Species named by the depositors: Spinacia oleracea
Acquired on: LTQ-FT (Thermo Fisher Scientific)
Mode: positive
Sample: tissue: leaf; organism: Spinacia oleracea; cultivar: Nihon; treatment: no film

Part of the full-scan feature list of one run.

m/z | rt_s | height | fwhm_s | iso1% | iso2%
179.043 | 1555 | 2.1e4 | 9 | - | -
1105.703 | 1555 | 2.0e4 | 15 | - | -
502.601 | 1555 | 2.0e4 | 17 | - | -
1382.109 | 1555 | 1.9e4 | 14 | - | -
921.424 | 1555 | 1.7e4 | 26 | - | -
394.912 | 1555 | 1.5e4 | 15 | - | -
179.041 | 1555 | 1.4e4 | 7 | - | -
502.616 | 1555 | 1.3e4 | 15 | - | -
309.998 | 1555 | 1.3e4 | 31 | - | -
691.091 | 1555 | 1.2e4 | 10 | - | -
345.542 | 1555 | 1.2e4 | 14 | - | -
460.726 | 1555 | 1.2e4 | 12 | - | -
368.585 | 1555 | 9.8e3 | 13 | - | -
536.636 | 1555 | 9.4e3 | 10 | - | -
1097.719 | 1555 | 9.2e3 | 8 | - | -
886.236 | 1555 | 8.8e3 | 14 | - | -
538.106 | 1555 | 8.6e3 | 7 | - | -
327.691 | 1555 | 8.5e3 | 13 | - | -
1074.143 | 1555 | 7.6e3 | 7 | - | -
614.274 | 1557 | 2.6e4 | 12 | - | -
614.292 | 1557 | 2.2e4 | 14 | - | -
691.054 | 1557 | 2.2e4 | 16 | - | -
425.281 | 1557 | 1.6e4 | 12 | - | -
357.760 | 1557 | 1.4e4 | 7 | - | -
425.292 | 1557 | 1.4e4 | 18 | - | -
425.286 | 1557 | 1.3e4 | 12 | - | -
502.607 | 1557 | 1.3e4 | 21 | - | -
268.569 | 1557 | 1.0e4 | 7 | - | -
1346.535 | 1557 | 9.6e3 | 9 | 103 | -
537.144 | 1557 | 9.1e3 | 10 | - | -
378.030 | 1557 | 7.8e3 | 9 | - | -
537.152 | 1557 | 7.1e3 | 9 | - | -
1078.473 | 1558 | 1.8e4 | 15 | 89 | -
691.099 | 1558 | 1.3e4 | 10 | - | -
614.310 | 1558 | 1.3e4 | 14 | - | -
552.878 | 1558 | 1.2e4 | 10 | - | -
376.033 | 1558 | 7.3e3 | 23 | - | -
614.261 | 1560 | 2.5e4 | 10 | - | -
552.836 | 1560 | 2.0e4 | 12 | - | -
394.884 | 1560 | 1.7e4 | 11 | - | -
502.580 | 1560 | 1.7e4 | 16 | - | -
460.699 | 1560 | 1.5e4 | 14 | - | -
588.260 | 1560 | 1.3e4 | 7 | - | -
368.578 | 1562 | 1.3e4 | 17 | - | -
460.721 | 1562 | 1.3e4 | 19 | - | -
308.001 | 1562 | 9.5e3 | 9 | - | -
1213.402 | 1564 | 1.0e4 | 7 | - | -
266.233 | 1564 | 8.3e3 | 22 | - | -
693.278 | 1565 | 2.5e4 | 14 | 43 | -
809.398 | 1565 | 1.4e4 | 20 | - | -
769.147 | 1565 | 1.2e4 | 7 | - | -
677.263 | 1565 | 1.1e4 | 9 | 46 | -
523.109 | 1567 | 1.9e4 | 36 | 32 | -
378.030 | 1569 | 8.3e3 | 12 | - | -
616.291 | 1571 | 9.2e3 | 9 | - | -
541.615 | 1571 | 7.0e3 | 20 | - | -
541.282 | 1573 | 1.9e4 | 20 | - | -
304.640 | 1573 | 7.6e3 | 40 | - | -
552.857 | 1574 | 1.9e4 | 22 | - | -
1140.659 | 1574 | 9.8e3 | 55 | - | -
539.602 | 1574 | 7.2e3 | 9 | - | -
405.458 | 1574 | 7.0e3 | 61 | - | -
611.288 | 1576 | 2.0e4 | 101 | 24 | -
614.300 | 1576 | 1.7e4 | 13 | - | -
552.871 | 1576 | 1.3e4 | 13 | - | -
308.001 | 1576 | 1.0e4 | 13 | - | -
460.727 | 1576 | 8.4e3 | 13 | - | -
1382.090 | 1580 | 1.1e4 | 20 | - | -
381.036 | 1580 | 9.4e3 | 20 | - | -
1123.682 | 1582 | 2.7e4 | 52 | - | -
350.117 | 1582 | 2.6e4 | 35 | - | -
502.600 | 1582 | 1.1e4 | 13 | - | -
812.419 | 1583 | 1.1e4 | 24 | - | -
308.001 | 1583 | 1.0e4 | 23 | - | -
382.030 | 1583 | 9.2e3 | 35 | - | -
1008.363 | 1583 | 7.6e3 | 8 | - | -
236.184 | 1587 | 2.3e4 | 28 | - | -
614.256 | 1587 | 1.9e4 | 17 | - | -
1414.652 | 1587 | 1.8e4 | 8 | - | -
541.282 | 1587 | 1.8e4 | 35 | - | -
552.837 | 1587 | 1.8e4 | 8 | - | -
789.761 | 1587 | 1.7e4 | 41 | - | -
394.886 | 1587 | 1.2e4 | 15 | - | -
425.261 | 1587 | 1.2e4 | 34 | - | -
460.699 | 1587 | 1.0e4 | 48 | - | -
368.560 | 1587 | 8.7e3 | 9 | - | -
266.233 | 1587 | 7.8e3 | 24 | - | -
359.732 | 1587 | 7.2e3 | 43 | - | -
691.038 | 1589 | 2.0e4 | 39 | - | -
1119.526 | 1589 | 1.2e4 | 8 | 61 | -
1105.638 | 1589 | 1.1e4 | 11 | - | -
1382.027 | 1589 | 1.1e4 | 11 | - | -
377.217 | 1591 | 2.8e4 | 9 | - | -
460.694 | 1591 | 1.2e4 | 36 | - | -
502.572 | 1591 | 1.0e4 | 8 | - | -
394.880 | 1591 | 1.0e4 | 29 | - | -
425.255 | 1591 | 9.7e3 | 8 | - | -
308.001 | 1593 | 1.2e4 | 46 | - | -
781.294 | 1593 | 1.0e4 | 8 | 33 | -
465.234 | 1593 | 9.8e3 | 8 | - | -
1295.592 | 1595 | 1.3e4 | 7 | - | -
1221.594 | 1595 | 1.0e4 | 8 | - | -
519.078 | 1595 | 8.7e3 | 7 | - | -
825.429 | 1595 | 7.8e3 | 9 | - | -
350.117 | 1597 | 2.2e4 | 9 | 24 | -
691.074 | 1597 | 1.7e4 | 6 | - | -
552.859 | 1597 | 1.4e4 | 15 | - | -
394.906 | 1597 | 1.2e4 | 8 | - | -
378.030 | 1599 | 8.5e3 | 36 | - | -
1124.685 | 1600 | 2.0e4 | 49 | 39 | -
469.354 | 1600 | 1.8e4 | 60 | 26 | -
677.354 | 1600 | 8.6e3 | 7 | - | -
551.854 | 1602 | 9.3e3 | 17 | - | -
539.599 | 1602 | 7.7e3 | 28 | - | -
763.284 | 1604 | 2.2e4 | 9 | 41 | -
779.279 | 1604 | 1.2e4 | 8 | 37 | -
304.640 | 1604 | 7.3e3 | 16 | - | -
1139.656 | 1608 | 1.5e4 | 54 | - | -
809.397 | 1610 | 8.4e3 | 14 | - | -
614.265 | 1612 | 2.0e4 | 50 | - | -
309.998 | 1612 | 1.2e4 | 24 | - | -
394.890 | 1612 | 1.1e4 | 52 | - | -
921.383 | 1614 | 1.1e4 | 25 | - | -
425.262 | 1614 | 1.0e4 | 13 | - | -
614.256 | 1616 | 2.0e4 | 20 | - | -
552.830 | 1616 | 1.8e4 | 38 | - | -
552.845 | 1616 | 1.5e4 | 38 | - | -
502.577 | 1616 | 1.3e4 | 20 | - | -
789.747 | 1616 | 1.2e4 | 15 | - | -
502.587 | 1616 | 1.0e4 | 32 | - | -
962.139 | 1616 | 9.2e3 | 7 | 128 | -
1324.625 | 1616 | 8.8e3 | 9 | - | -
266.233 | 1616 | 8.2e3 | 28 | - | -
691.052 | 1618 | 2.5e4 | 9 | - | -
632.789 | 1618 | 2.3e4 | 11 | 64 | -
614.274 | 1618 | 2.2e4 | 26 | - | -
552.850 | 1618 | 2.1e4 | 9 | - | -
460.705 | 1618 | 1.4e4 | 23 | - | -
680.768 | 1618 | 1.3e4 | 9 | 52 | -
457.332 | 1618 | 9.8e3 | 15 | - | -
649.396 | 1618 | 9.4e3 | 15 | - | -
421.878 | 1618 | 8.7e3 | 9 | - | -
609.147 | 1621 | 1.6e4 | 9 | - | -
1105.656 | 1621 | 1.2e4 | 48 | - | -
249.206 | 1621 | 8.4e3 | 51 | - | -
691.065 | 1623 | 1.8e4 | 17 | - | -
614.281 | 1623 | 1.7e4 | 17 | - | -
789.789 | 1623 | 1.6e4 | 15 | - | -
502.601 | 1623 | 1.1e4 | 23 | - | -
565.120 | 1623 | 1.0e4 | 9 | - | -
394.899 | 1623 | 9.9e3 | 19 | - | -
368.575 | 1623 | 7.9e3 | 21 | - | -
224.186 | 1623 | 7.8e3 | 15 | - | -
552.862 | 1625 | 1.5e4 | 15 | - | -
661.360 | 1625 | 1.3e4 | 23 | 49 | -
236.184 | 1627 | 2.7e4 | 8 | - | -
1151.545 | 1627 | 2.6e4 | 8 | 73 | -
823.342 | 1627 | 1.2e4 | 8 | - | -
566.768 | 1627 | 1.1e4 | 8 | - | -
425.266 | 1627 | 9.7e3 | 43 | - | -
382.030 | 1629 | 7.8e3 | 25 | - | -
266.233 | 1629 | 7.7e3 | 43 | - | -
921.398 | 1631 | 1.6e4 | 33 | - | -
502.597 | 1631 | 7.3e3 | 23 | - | -
1103.355 | 1633 | 1.4e4 | 10 | - | -
616.291 | 1635 | 2.5e4 | 8 | - | -
691.074 | 1635 | 2.0e4 | 8 | - | -
502.604 | 1635 | 1.2e4 | 12 | - | -
425.282 | 1635 | 1.2e4 | 28 | - | -
368.578 | 1635 | 8.7e3 | 16 | - | -
1384.642 | 1637 | 2.1e4 | 8 | - | -
1089.515 | 1637 | 1.9e4 | 8 | 50 | -
309.998 | 1637 | 1.0e4 | 34 | - | -
1003.923 | 1637 | 9.9e3 | 8 | - | -
236.184 | 1639 | 2.2e4 | 12 | - | -
460.707 | 1639 | 1.2e4 | 10 | - | -
1004.591 | 1639 | 7.1e3 | 8 | - | -
350.117 | 1641 | 2.4e4 | 18 | - | -
933.064 | 1641 | 1.4e4 | 20 | - | -
1139.656 | 1641 | 1.3e4 | 23 | - | -
381.036 | 1641 | 1.0e4 | 66 | - | -
382.030 | 1641 | 7.9e3 | 23 | - | -
1123.682 | 1643 | 2.1e4 | 27 | 74 | 33
469.354 | 1645 | 1.6e4 | 17 | - | -
551.141 | 1645 | 8.1e3 | 9 | - | -
308.001 | 1645 | 8.0e3 | 16 | - | -
932.067 | 1645 | 7.4e3 | 13 | - | -
507.114 | 1647 | 2.3e4 | 9 | - | -
1252.599 | 1647 | 2.2e4 | 8 | 39 | -
691.091 | 1647 | 2.2e4 | 11 | - | -
614.307 | 1647 | 2.1e4 | 8 | - | -
1103.530 | 1647 | 2.0e4 | 8 | 64 | -
552.874 | 1647 | 1.8e4 | 9 | - | -
1087.408 | 1647 | 1.7e4 | 9 | 215 | -
789.818 | 1647 | 1.6e4 | 8 | - | -
825.429 | 1647 | 1.5e4 | 8 | - | -
1253.575 | 1647 | 1.1e4 | 8 | - | -
957.471 | 1647 | 1.1e4 | 8 | - | -
378.030 | 1647 | 8.4e3 | 47 | - | -
215.841 | 1647 | 8.3e3 | 22 | - | -
614.297 | 1649 | 1.6e4 | 9 | - | -
921.432 | 1649 | 1.0e4 | 9 | - | -
460.730 | 1649 | 1.0e4 | 9 | - | -
425.287 | 1649 | 8.0e3 | 24 | - | -
825.393 | 1651 | 1.3e4 | 21 | 51 | -
614.261 | 1652 | 2.1e4 | 19 | - | -
308.001 | 1652 | 1.2e4 | 12 | - | -
1006.940 | 1652 | 8.3e3 | 9 | - | -
789.766 | 1654 | 2.4e4 | 33 | - | -
460.708 | 1654 | 1.8e4 | 24 | - | -
1105.657 | 1654 | 1.7e4 | 32 | - | -
425.267 | 1654 | 1.4e4 | 24 | - | -
368.564 | 1654 | 1.0e4 | 17 | - | -
552.847 | 1656 | 2.4e4 | 12 | - | -
921.390 | 1656 | 1.8e4 | 22 | - | -
502.590 | 1656 | 1.7e4 | 20 | - | -
394.895 | 1656 | 1.5e4 | 17 | - | -
425.271 | 1656 | 1.5e4 | 12 | - | -
1070.457 | 1656 | 1.2e4 | 18 | 132 | -
173.698 | 1656 | 8.9e3 | 13 | - | -
249.206 | 1656 | 7.3e3 | 17 | - | -
394.882 | 1657 | 2.1e4 | 17 | - | -
460.693 | 1657 | 1.9e4 | 15 | - | -
1105.631 | 1657 | 1.9e4 | 12 | - | -
502.576 | 1657 | 1.9e4 | 8 | - | -
261.048 | 1657 | 1.6e4 | 12 | - | -
345.061 | 1657 | 1.4e4 | 14 | - | -
368.559 | 1657 | 1.4e4 | 15 | - | -
174.035 | 1657 | 1.0e4 | 10 | - | -
347.071 | 1657 | 9.7e3 | 12 | - | -
425.255 | 1657 | 8.1e3 | 20 | - | -
552.862 | 1659 | 2.3e4 | 29 | - | -
520.588 | 1659 | 2.0e4 | 12 | 22 | -
921.409 | 1659 | 1.7e4 | 12 | - | -
394.906 | 1659 | 1.5e4 | 39 | - | -
460.721 | 1659 | 1.4e4 | 33 | - | -
368.569 | 1659 | 9.6e3 | 14 | - | -
1129.370 | 1661 | 2.4e4 | 17 | 65 | 39
691.035 | 1661 | 1.3e4 | 15 | - | -
309.998 | 1661 | 1.2e4 | 7 | - | -
932.489 | 1661 | 1.1e4 | 10 | - | -
368.555 | 1661 | 9.6e3 | 13 | - | -
1331.008 | 1661 | 8.5e3 | 13 | - | -
789.747 | 1662 | 1.4e4 | 20 | - | -
502.570 | 1662 | 1.2e4 | 15 | - | -
425.250 | 1662 | 1.1e4 | 12 | - | -
378.030 | 1662 | 7.3e3 | 38 | - | -
308.001 | 1664 | 1.1e4 | 15 | - | -
825.330 | 1664 | 8.4e3 | 10 | - | -
249.206 | 1664 | 7.7e3 | 12 | - | -
691.027 | 1666 | 1.6e4 | 18 | - | -
552.826 | 1666 | 1.6e4 | 19 | - | -
394.877 | 1666 | 9.7e3 | 19 | - | -
394.887 | 1669 | 1.4e4 | 30 | - | -
932.498 | 1669 | 8.1e3 | 11 | - | -
503.338 | 1671 | 1.5e4 | 11 | - | -
957.472 | 1671 | 1.4e4 | 13 | - | -
1235.502 | 1671 | 1.2e4 | 9 | 76 | -
825.428 | 1671 | 9.7e3 | 11 | - | -
612.209 | 1671 | 9.2e3 | 52 | - | -
812.417 | 1673 | 2.2e4 | 18 | - | -
614.296 | 1673 | 1.8e4 | 8 | - | -
691.083 | 1673 | 1.8e4 | 17 | - | -
789.805 | 1673 | 1.5e4 | 13 | - | -
552.869 | 1673 | 1.4e4 | 13 | - | -
1089.514 | 1673 | 1.0e4 | 9 | 52 | -
1236.076 | 1673 | 9.0e3 | 8 | - | -
541.282 | 1675 | 1.4e4 | 28 | - | -
373.140 | 1676 | 8.9e3 | 7 | - | -
1456.665 | 1676 | 8.0e3 | 9 | - | -
1100.480 | 1678 | 1.2e4 | 9 | 55 | -
998.257 | 1680 | 1.7e4 | 9 | 145 | -
551.854 | 1680 | 7.6e3 | 19 | - | -
304.640 | 1680 | 7.3e3 | 62 | - | -
600.296 | 1682 | 2.4e4 | 13 | 21 | -
541.282 | 1682 | 1.7e4 | 15 | - | -
425.280 | 1682 | 9.1e3 | 24 | - | -
308.001 | 1682 | 7.7e3 | 13 | - | -
789.790 | 1684 | 8.0e3 | 15 | - | -
825.429 | 1686 | 2.4e4 | 9 | 41 | -
971.488 | 1686 | 1.9e4 | 7 | 45 | -
957.471 | 1686 | 1.2e4 | 9 | 46 | -
382.030 | 1686 | 8.6e3 | 40 | - | -
1105.670 | 1687 | 1.1e4 | 36 | - | -
381.036 | 1687 | 9.8e3 | 62 | - | -
614.275 | 1691 | 1.9e4 | 26 | - | -
502.590 | 1691 | 1.0e4 | 11 | - | -
913.480 | 1691 | 8.2e3 | 9 | - | -
460.710 | 1693 | 1.2e4 | 22 | - | -
1075.534 | 1693 | 1.1e4 | 9 | 50 | -
368.569 | 1693 | 8.9e3 | 24 | - | -
649.395 | 1693 | 7.2e3 | 17 | - | -
1324.622 | 1695 | 2.7e4 | 8 | 57 | -
249.206 | 1695 | 7.8e3 | 18 | - | -
1145.540 | 1695 | 7.5e3 | 8 | - | -
614.281 | 1697 | 1.7e4 | 9 | - | -
502.596 | 1697 | 1.1e4 | 8 | - | -
1249.588 | 1697 | 8.6e3 | 9 | - | -
460.715 | 1697 | 8.1e3 | 6 | - | -
810.788 | 1697 | 7.7e3 | 16 | - | -
552.840 | 1699 | 1.5e4 | 24 | - | -
425.262 | 1699 | 1.1e4 | 13 | - | -
309.998 | 1699 | 1.1e4 | 7 | - | -
691.031 | 1701 | 1.5e4 | 13 | - | -
1139.656 | 1701 | 1.3e4 | 36 | 86 | 37
394.877 | 1701 | 9.1e3 | 7 | - | -
460.691 | 1701 | 7.9e3 | 11 | - | -
502.570 | 1701 | 7.4e3 | 16 | - | -
469.354 | 1702 | 1.9e4 | 45 | - | -
541.282 | 1702 | 1.9e4 | 24 | - | -
421.207 | 1702 | 1.4e4 | 9 | - | -
789.750 | 1702 | 1.2e4 | 7 | - | -
438.234 | 1702 | 7.6e3 | 7 | - | -
552.857 | 1706 | 1.5e4 | 31 | - | -
1113.374 | 1706 | 1.3e4 | 6 | 63 | -
425.273 | 1706 | 1.0e4 | 22 | - | -
502.597 | 1706 | 1.0e4 | 17 | - | -
789.778 | 1707 | 1.5e4 | 34 | - | -
378.030 | 1707 | 7.9e3 | 44 | - | -
374.160 | 1709 | 1.5e4 | 8 | - | -
178.372 | 1709 | 1.1e4 | 8 | - | -
1175.550 | 1709 | 1.1e4 | 6 | - | -
502.591 | 1709 | 1.1e4 | 15 | - | -
533.130 | 1709 | 9.3e3 | 6 | - | -
789.766 | 1710 | 1.7e4 | 21 | - | -
552.845 | 1710 | 1.6e4 | 17 | - | -
502.585 | 1710 | 1.1e4 | 17 | - | -
394.885 | 1710 | 1.1e4 | 19 | - | -
425.267 | 1710 | 9.2e3 | 13 | - | -
368.561 | 1710 | 8.6e3 | 21 | - | -
1055.198 | 1710 | 7.3e3 | 13 | - | -
267.558 | 1712 | 1.8e4 | 10 | - | -
823.376 | 1712 | 1.8e4 | 22 | - | -
691.024 | 1712 | 1.4e4 | 14 | - | -
921.385 | 1712 | 1.2e4 | 17 | - | -
268.056 | 1712 | 1.0e4 | 9 | - | -
810.624 | 1712 | 9.4e3 | 17 | - | -
1069.159 | 1714 | 2.5e4 | 9 | 48 | -
614.284 | 1714 | 1.9e4 | 12 | - | -
534.603 | 1714 | 1.4e4 | 9 | - | -
394.901 | 1714 | 1.2e4 | 15 | - | -
1077.469 | 1714 | 1.2e4 | 12 | 93 | -
425.280 | 1714 | 1.1e4 | 15 | - | -
921.420 | 1714 | 1.1e4 | 14 | - | -
359.077 | 1714 | 1.1e4 | 10 | - | -
535.079 | 1714 | 8.0e3 | 9 | - | -
1105.734 | 1714 | 7.5e3 | 10 | - | -
614.298 | 1715 | 1.8e4 | 10 | - | -
691.082 | 1715 | 1.8e4 | 12 | - | -
789.803 | 1715 | 1.3e4 | 14 | - | -
1105.702 | 1715 | 1.2e4 | 7 | - | -
552.867 | 1715 | 1.2e4 | 19 | - | -
394.910 | 1715 | 1.1e4 | 10 | - | -
502.611 | 1715 | 9.9e3 | 14 | - | -
425.288 | 1715 | 9.7e3 | 7 | - | -
460.729 | 1715 | 9.4e3 | 12 | - | -
236.184 | 1717 | 2.3e4 | 21 | - | -
810.889 | 1717 | 1.4e4 | 817 | 16 | -
308.001 | 1717 | 1.2e4 | 9 | - | -
824.380 | 1717 | 1.1e4 | 20 | - | -
1382.130 | 1719 | 1.1e4 | 10 | - | -
521.093 | 1722 | 1.9e4 | 35 | - | -
350.117 | 1724 | 2.6e4 | 57 | - | -
789.772 | 1724 | 1.4e4 | 5 | - | -
1382.068 | 1724 | 1.0e4 | 11 | - | -
382.030 | 1724 | 8.9e3 | 30 | - | -
541.282 | 1726 | 2.1e4 | 30 | - | -
552.836 | 1728 | 1.5e4 | 15 | - | -
394.889 | 1728 | 1.2e4 | 23 | - | -
502.580 | 1728 | 1.1e4 | 9 | - | -
921.374 | 1728 | 1.0e4 | 13 | - | -
1139.656 | 1729 | 1.2e4 | 25 | - | -
381.036 | 1729 | 1.1e4 | 20 | - | -
614.251 | 1731 | 1.1e4 | 21 | - | -
1204.631 | 1731 | 1.0e4 | 9 | - | -
368.563 | 1731 | 7.8e3 | 21 | - | -
615.405 | 1731 | 7.5e3 | 76 | - | -
304.640 | 1731 | 7.1e3 | 35 | 39 | -
344.150 | 1733 | 2.0e4 | 9 | - | -
552.826 | 1733 | 9.9e3 | 15 | - | -
971.452 | 1733 | 8.6e3 | 20 | 57 | -
266.233 | 1733 | 7.6e3 | 11 | - | -
1204.381 | 1733 | 7.2e3 | 11 | - | -
425.252 | 1733 | 7.0e3 | 11 | - | -
1305.578 | 1737 | 7.1e3 | 16 | - | -
1277.585 | 1739 | 2.5e4 | 10 | 67 | -
1426.653 | 1739 | 2.1e4 | 8 | 82 | -
968.948 | 1741 | 1.3e4 | 12 | - | -
1042.895 | 1741 | 9.9e3 | 8 | - | -
425.280 | 1741 | 9.1e3 | 22 | - | -
1306.583 | 1743 | 7.9e3 | 22 | - | -
376.033 | 1743 | 7.2e3 | 64 | - | -
1307.514 | 1745 | 2.0e4 | 9 | 66 | -
1013.498 | 1745 | 1.7e4 | 11 | - | -
692.536 | 1745 | 1.3e4 | 10 | - | -
502.603 | 1745 | 1.3e4 | 18 | - | -
1025.556 | 1745 | 1.3e4 | 8 | 121 | -
610.213 | 1745 | 1.2e4 | 38 | - | -
692.681 | 1745 | 9.9e3 | 20 | - | -
612.210 | 1745 | 9.0e3 | 59 | - | -
